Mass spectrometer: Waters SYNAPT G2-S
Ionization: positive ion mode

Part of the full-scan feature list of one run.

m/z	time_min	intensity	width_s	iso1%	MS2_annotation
324.1279	11.85	5.5e5	18	11
342.1383	11.85	3.8e5	18	11	C12H24NO10+
306.1174	11.85	3.5e5	21	12
288.1068	11.85	2.0e5	13	-	C12H18NO7+
162.0760	11.85	1.1e5	18	-	C6H12NO4+
346.0398	11.85	7.5e4	16	-
144.0656	11.85	6.9e4	18	-
180.0865	11.85	6.7e4	18	-
184.0731	11.85	5.8e4	18	-
222.0966	11.85	4.9e4	18	-
204.0862	11.85	4.3e4	18	-
228.0860	11.85	4.1e4	13	-
156.0655	11.85	3.7e4	13	-
240.0859	11.85	3.1e4	13	-
126.0550	11.85	2.2e4	18	-
214.1071	11.85	1.5e4	13	-
145.0495	11.85	1.1e4	21	-
127.0393	11.85	1.1e4	13	-
138.0550	11.85	1.0e4	18	-
784.3518	11.85	1.0e4	21	-
283.0180	11.91	9.3e4	13	6
568.1891	11.91	5.4e4	13	-
130.0500	11.91	5.1e4	16	-
457.1664	11.91	4.6e4	13	-
112.0507	11.91	3.3e4	16	-
265.0078	11.91	3.2e4	13	-
827.2243	12.00	3.2e4	14	-
349.0699	12.00	1.6e4	21	-
317.1916	12.00	8.0e3	13	-
422.2226	12.06	5.6e4	12	20
277.1019	12.06	4.3e4	18	-
148.0606	12.06	1.2e4	14	-
239.1498	12.14	1.2e5	14	-
180.0768	12.14	3.4e4	14	-
428.0351	12.21	2.3e5	21	11
508.0009	12.21	1.2e5	12	12
812.4020	12.21	3.4e4	17	-
529.9816	12.21	2.7e4	12	-
450.0168	12.21	2.2e4	21	-
130.0864	12.21	1.3e4	17	-
410.0244	12.21	1.3e4	12	-
833.4022	12.21	1.0e4	14	17
575.1300	12.21	7.8e3	23	-
283.0182	12.29	6.0e4	12	-
633.2318	12.29	4.1e4	16	-
116.0708	12.29	9.0e3	21	-
422.2228	12.41	2.7e4	16	-
346.0872	12.41	2.2e4	21	-
813.1641	12.41	1.7e4	21	-
778.2086	12.41	1.5e4	16	-
848.9010	12.41	1.1e4	18	-
798.1938	12.41	1.1e4	16	48
613.1576	12.50	8.1e6	18	37
484.1148	12.50	2.1e6	18	-
355.0733	12.50	9.6e5	18	-
775.2085	12.50	3.8e5	18	28
538.1249	12.50	3.3e5	18	-	C18H28N5O10S2+
635.1385	12.50	3.1e5	18	-
595.1464	12.50	2.8e5	21	-
130.0501	12.50	2.3e5	18	-
651.1124	12.50	2.2e5	18	23
409.0832	12.50	2.2e5	18	-
231.0431	12.50	1.8e5	18	-
308.0886	12.50	1.0e5	18	-
275.5662	12.50	6.0e4	18	-
757.1979	12.50	5.6e4	18	-
550.1247	12.50	4.6e4	18	21
243.0430	12.50	4.0e4	18	-
177.0327	12.50	3.4e4	18	-
179.0485	12.50	2.9e4	18	-
421.0829	12.50	2.7e4	18	-
233.0395	12.50	7.8e3	30	-
527.1559	12.56	1.2e6	12	18
543.1300	12.56	7.2e5	12	17
486.1795	12.56	4.4e4	18	-
526.1719	12.56	3.9e4	18	-
504.1903	12.56	3.3e4	18	20
542.1459	12.56	2.6e4	18	-
145.0498	12.56	1.0e4	23	-
162.0763	12.56	9.0e3	21	-
324.1282	12.56	8.3e3	18	-
246.0966	12.64	2.6e4	12	-
102.0551	12.64	1.2e4	12	-
144.0655	12.64	1.2e4	12	-
276.1540	12.79	1.6e4	21	-
147.1128	12.79	1.4e4	25	-
479.2438	12.79	1.3e4	26	-
335.1335	12.79	1.3e4	12	-
329.1917	12.85	1.2e4	12	-
198.0886	12.91	1.1e4	16	-
431.2342	12.91	1.1e4	30	-
184.0734	13.00	3.9e6	17	5
125.0001	13.00	2.3e5	17	-
262.0499	13.00	3.8e4	14	-
250.0927	13.06	5.0e4	17	12
399.1428	13.06	2.2e4	17	-	C15H23N6O5S+
298.0955	13.06	1.7e4	25	-
295.1489	13.14	2.1e4	26	-
277.1387	13.14	1.1e4	21	-
259.1281	13.14	1.1e4	56	-
812.4074	13.20	1.7e4	25	-
812.7478	13.20	9.5e3	26	-
542.1455	13.29	3.5e4	16	-
526.1715	13.29	1.8e4	16	-
504.1896	13.29	1.6e4	16	-
345.0763	13.49	3.7e4	14	-
122.0713	13.49	2.8e4	14	-
746.2073	13.64	2.8e4	17	-
730.2330	13.70	1.4e4	14	-
666.2413	13.78	8.7e4	16	-
704.1966	13.78	7.8e4	21	-
688.2227	13.78	4.6e4	16	-
648.2304	13.78	2.4e4	25	-
847.5539	13.78	1.4e4	25	35
801.8578	13.78	1.1e4	17	-
801.9998	13.78	9.8e3	17	-
847.7039	13.78	8.5e3	30	-
847.6011	13.78	8.1e3	26	-
705.1814	13.85	6.5e5	17	23
689.2074	13.85	4.7e5	17	23
839.4502	13.85	4.3e4	12	-
839.4018	13.85	3.9e4	21	20
799.5730	13.85	3.9e4	12	18
763.1810	13.85	3.6e4	21	-
799.4774	13.85	3.6e4	12	26
839.3510	13.85	3.5e4	17	-
839.5015	13.85	3.5e4	12	-
799.4310	13.85	3.5e4	12	-
839.3026	13.85	3.3e4	12	-
799.3836	13.85	3.0e4	16	-
839.6023	13.85	2.7e4	17	-
799.6668	13.85	2.5e4	17	28
763.3172	13.85	2.5e4	17	-
763.2726	13.85	2.3e4	12	-
763.3689	13.85	2.1e4	17	-
839.6501	13.85	2.1e4	17	28
799.7138	13.85	2.1e4	16	-
763.4086	13.85	1.7e4	16	-
785.7907	13.85	1.3e4	26	-
841.5014	13.85	9.5e3	21	-
832.3991	13.85	9.2e3	35	-
792.0712	13.85	8.6e3	34	-
841.4418	13.91	1.1e4	16	66
808.7922	13.99	2.2e4	26	25
808.7432	13.99	2.0e4	17	-
808.8957	13.99	1.9e4	26	-
808.9456	13.99	1.8e4	17	-
808.8442	13.99	1.8e4	17	-
808.9953	13.99	1.4e4	17	-
808.6463	13.99	8.2e3	26	78
761.9798	14.28	1.3e4	26	-
457.2007	14.28	8.9e3	17	-
660.9113	14.34	8.2e3	21	-
704.1966	14.40	2.4e4	16	-
770.5601	14.40	1.2e4	21	98
660.7680	14.40	9.9e3	21	-
770.7236	14.40	9.2e3	21	141
613.1562	14.77	1.0e4	68	-
828.2943	14.77	9.9e3	30	47
309.1643	14.84	2.3e4	21	-
225.1228	14.84	1.4e4	17	-
291.1539	14.84	1.1e4	25	-
273.1431	14.84	9.9e3	21	-
158.1287	14.90	1.2e4	42	-
605.3064	15.04	3.7e4	17	-
829.0922	15.04	8.4e3	21	-
266.1591	15.13	1.5e4	21	13
347.1199	15.19	9.0e3	42	-
203.1499	15.27	1.4e5	45	9
116.0707	15.27	1.0e4	50	-
832.2362	15.33	6.8e4	29	80
627.1977	15.47	1.1e4	24	24
841.6631	15.75	1.5e4	25	55
815.6467	15.75	1.3e4	34	51
355.0688	15.81	3.1e4	132	31
281.0503	15.81	2.0e4	152	28
341.0167	15.81	1.4e4	111	32
829.6629	15.81	1.3e4	24	56
803.6475	15.81	1.1e4	24	46
843.6781	15.87	2.0e4	25	52
817.6623	15.87	1.7e4	29	52
429.0869	15.87	1.2e4	107	39
831.6781	15.95	1.7e4	37	52
845.6918	16.01	1.9e4	25	51
761.2166	16.49	1.8e4	230	-
612.1798	16.49	1.0e4	311	43
758.2180	16.71	6.3e4	246	73
762.2150	17.05	8.0e3	192	-
687.1984	17.11	1.1e4	253	-
686.1985	17.31	2.6e4	250	-
684.1998	17.72	5.3e4	250	64
